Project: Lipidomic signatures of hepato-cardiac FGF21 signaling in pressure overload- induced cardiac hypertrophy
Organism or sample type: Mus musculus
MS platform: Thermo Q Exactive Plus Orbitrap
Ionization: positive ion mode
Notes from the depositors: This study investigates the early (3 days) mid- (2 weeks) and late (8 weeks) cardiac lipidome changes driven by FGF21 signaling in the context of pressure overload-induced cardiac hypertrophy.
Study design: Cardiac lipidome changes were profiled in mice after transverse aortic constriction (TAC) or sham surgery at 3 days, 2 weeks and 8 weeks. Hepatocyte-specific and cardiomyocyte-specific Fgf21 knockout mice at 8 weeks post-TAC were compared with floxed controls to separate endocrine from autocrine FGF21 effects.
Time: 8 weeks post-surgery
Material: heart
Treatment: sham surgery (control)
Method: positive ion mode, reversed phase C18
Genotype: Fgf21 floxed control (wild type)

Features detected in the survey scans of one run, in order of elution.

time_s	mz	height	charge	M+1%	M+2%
271	228.134	4.5e5	-	-	-
271	193.097	4.2e5	-	-	-
275	202.119	4.9e5	-	-	-
277	241.166	4.2e5	-	-	-
278	224.187	4.6e5	-	-	-
278	162.103	4.1e5	-	-	-
278	211.155	3.8e5	-	-	-
280	284.197	4.1e5	-	-	-
280	158.137	3.8e5	-	-	-
282	178.108	5.1e5	-	-	-
282	268.238	4.3e5	-	-	-
284	279.181	5.0e5	-	-	-
284	285.334	4.8e5	-	-	-
284	238.107	4.6e5	-	-	-
284	157.097	4.1e5	-	-	-
286	826.537	9.2e5	-	-	-
288	864.591	9.4e5	-	-	-
288	228.150	4.3e5	-	-	-
288	319.260	3.8e5	-	-	-
290	309.217	5.4e5	-	-	-
290	236.212	4.7e5	-	-	-
290	193.161	4.5e5	-	-	-
290	275.175	4.4e5	-	-	-
290	183.169	4.3e5	-	-	-
290	151.112	3.8e5	-	-	-
292	256.191	3.8e5	-	-	-
297	1057.734	7.4e5	-	-	-
297	1051.724	7.2e5	-	-	-
301	868.526	5.8e5	-	-	-
303	293.186	4.2e5	-	-	-
303	265.166	4.2e5	-	-	-
305	320.281	4.3e5	-	-	-
307	309.217	5.2e5	-	-	-
309	293.245	4.7e5	-	-	-
310	276.171	5.7e5	-	-	-
310	285.237	4.7e5	-	-	-
310	239.158	4.7e5	-	-	-
310	162.103	4.5e5	-	-	-
310	661.494	4.1e5	-	-	-
312	275.187	4.7e5	-	-	-
314	800.725	9.2e5	-	-	-
314	304.238	4.7e5	-	-	-
314	212.148	4.7e5	-	-	-
314	331.249	4.3e5	-	-	-
318	340.394	5.0e5	-	-	-
318	243.186	4.6e5	-	-	-
320	828.553	9.3e5	-	-	-
320	279.237	5.4e5	-	-	-
320	186.128	4.0e5	-	-	-
322	963.645	9.3e5	-	-	-
322	255.182	5.2e5	-	-	-
324	271.165	5.7e5	-	-	-
324	290.186	4.7e5	-	-	-
324	163.087	4.5e5	-	-	-
326	256.191	4.8e5	-	-	-
327	747.518	9.5e5	-	-	-
327	213.124	4.4e5	-	-	-
327	265.166	3.9e5	-	-	-
329	269.176	5.1e5	-	-	-
329	617.467	4.2e5	-	-	-
329	307.202	4.2e5	-	-	-
331	261.242	5.3e5	-	-	-
333	262.155	4.6e5	-	-	-
335	746.513	1.1e6	-	-	-
335	154.142	5.4e5	-	-	-
335	238.107	5.2e5	-	-	-
337	788.560	9.3e5	-	-	-
337	252.182	4.9e5	-	-	-
337	233.129	4.5e5	-	-	-
339	245.194	5.2e5	-	-	-
339	283.202	5.0e5	-	-	-
339	253.210	4.8e5	-	-	-
339	208.153	4.0e5	-	-	-
341	882.602	1.1e6	-	-	-
341	302.223	4.7e5	-	-	-
341	279.182	4.3e5	-	-	-
341	193.097	4.2e5	-	-	-
342	170.137	4.8e5	-	-	-
342	262.199	4.6e5	-	-	-
344	162.113	5.6e5	-	-	-
344	224.187	4.3e5	-	-	-
350	201.764	7.4e5	-	-	-
350	226.120	7.4e5	-	-	-
352	166.063	7.2e5	-	-	-
352	1041.739	4.1e5	-	-	-
354	928.592	7.8e5	-	-	-
354	1027.723	6.9e5	1	95	-
356	764.559	8.4e5	-	-	-
358	385.274	9.3e5	-	-	-
358	208.170	4.5e5	-	-	-
362	201.124	5.4e5	-	-	-
362	256.191	4.4e5	-	-	-
362	202.180	4.2e5	-	-	-
364	854.567	1.0e6	1	59	-
364	275.212	4.9e5	-	-	-
364	269.176	4.7e5	-	-	-
364	285.237	4.7e5	-	-	-
364	183.157	4.4e5	-	-	-
366	265.155	4.9e5	-	-	-
366	319.249	4.6e5	-	-	-
366	253.227	4.2e5	-	-	-
368	242.206	5.4e5	-	-	-
368	304.300	5.4e5	-	-	-
368	269.197	5.0e5	-	-	-
368	200.184	4.6e5	-	-	-
368	291.207	4.6e5	-	-	-
368	250.155	4.5e5	-	-	-
368	291.254	4.5e5	-	-	-
368	283.213	4.3e5	-	-	-
368	289.202	4.1e5	-	-	-
368	152.144	4.1e5	-	-	-
370	177.124	9.8e5	-	-	-
370	800.726	8.3e5	1	53	-
370	794.572	7.8e5	-	-	-
370	192.123	6.6e5	-	-	-
370	230.150	5.7e5	-	-	-
370	266.139	5.1e5	-	-	-
370	288.207	5.1e5	-	-	-
370	162.113	4.8e5	-	-	-
370	178.086	4.3e5	-	-	-
370	253.239	4.1e5	-	-	-
370	238.107	4.0e5	-	-	-
370	233.129	3.9e5	-	-	-
370	212.148	3.8e5	-	-	-
372	243.190	6.0e5	-	-	-
372	222.168	5.6e5	-	-	-
372	277.155	4.9e5	-	-	-
372	218.154	4.5e5	-	-	-
372	293.197	4.3e5	-	-	-
372	152.126	3.6e5	-	-	-
374	792.716	5.7e5	-	-	-
374	253.210	4.9e5	-	-	-
374	911.577	4.9e5	-	-	-
374	285.334	4.3e5	-	-	-
374	223.155	4.3e5	-	-	-
375	786.504	7.8e5	-	-	-
377	879.603	9.4e5	-	-	-
377	792.590	8.3e5	-	-	-
377	1003.722	6.0e5	-	-	-
377	686.629	5.6e5	-	-	-
381	760.530	1.2e6	1	50	-
381	804.553	5.5e5	-	-	-
383	685.625	9.3e5	-	-	-
383	768.593	8.6e5	-	-	-
385	251.139	4.0e5	-	-	-
387	702.624	4.7e5	-	-	-
389	880.592	8.8e5	-	-	-
389	863.566	8.3e5	-	-	-
393	226.120	4.5e5	-	-	-
395	979.723	5.0e5	-	-	-
399	228.150	4.6e5	-	-	-
399	200.184	4.0e5	-	-	-
399	617.467	3.7e5	-	-	-
401	838.560	1.2e6	1	46	-
401	276.171	4.5e5	-	-	-
403	250.155	4.4e5	-	-	-
405	855.623	1.1e6	-	-	-
405	155.154	4.5e5	-	-	-
407	850.561	1.1e6	1	54	-
407	909.634	1.0e6	1	55	-
407	213.168	4.7e5	-	-	-
407	208.170	4.5e5	-	-	-
409	300.207	4.6e5	-	-	-
409	256.191	4.4e5	-	-	-
410	162.112	4.9e5	-	-	-
410	340.394	4.7e5	-	-	-
410	282.217	4.6e5	-	-	-
412	177.124	9.1e5	-	-	-
414	788.545	1.2e6	-	-	-
414	604.539	1.2e6	-	-	-
414	167.154	1.1e6	-	-	-
414	814.573	8.7e5	-	-	-
414	303.254	5.5e5	-	-	-
414	237.123	4.7e5	-	-	-
414	253.239	4.4e5	-	-	-
416	625.520	9.5e5	-	-	-
416	788.522	7.0e5	-	-	-
416	162.112	6.1e5	-	-	-
416	314.223	5.8e5	-	-	-
416	320.244	5.1e5	-	-	-
416	185.201	5.1e5	-	-	-
416	255.181	4.9e5	-	-	-
416	238.107	4.7e5	-	-	-
418	253.210	4.4e5	-	-	-
420	245.194	5.2e5	-	-	-
420	261.215	4.9e5	-	-	-
420	163.087	4.7e5	-	-	-
420	309.217	4.2e5	-	-	-
422	152.144	4.8e5	-	-	-
422	243.186	4.7e5	-	-	-
424	692.560	1.0e6	-	-	-
424	249.179	5.5e5	-	-	-
426	526.294	1.1e6	-	-	-
426	285.334	5.5e5	-	-	-
426	276.171	5.2e5	-	-	-
427	200.140	8.4e5	-	-	-
427	230.150	6.8e5	-	-	-
427	208.170	4.7e5	-	-	-
429	247.192	9.7e5	-	-	-
429	333.276	7.0e5	-	-	-
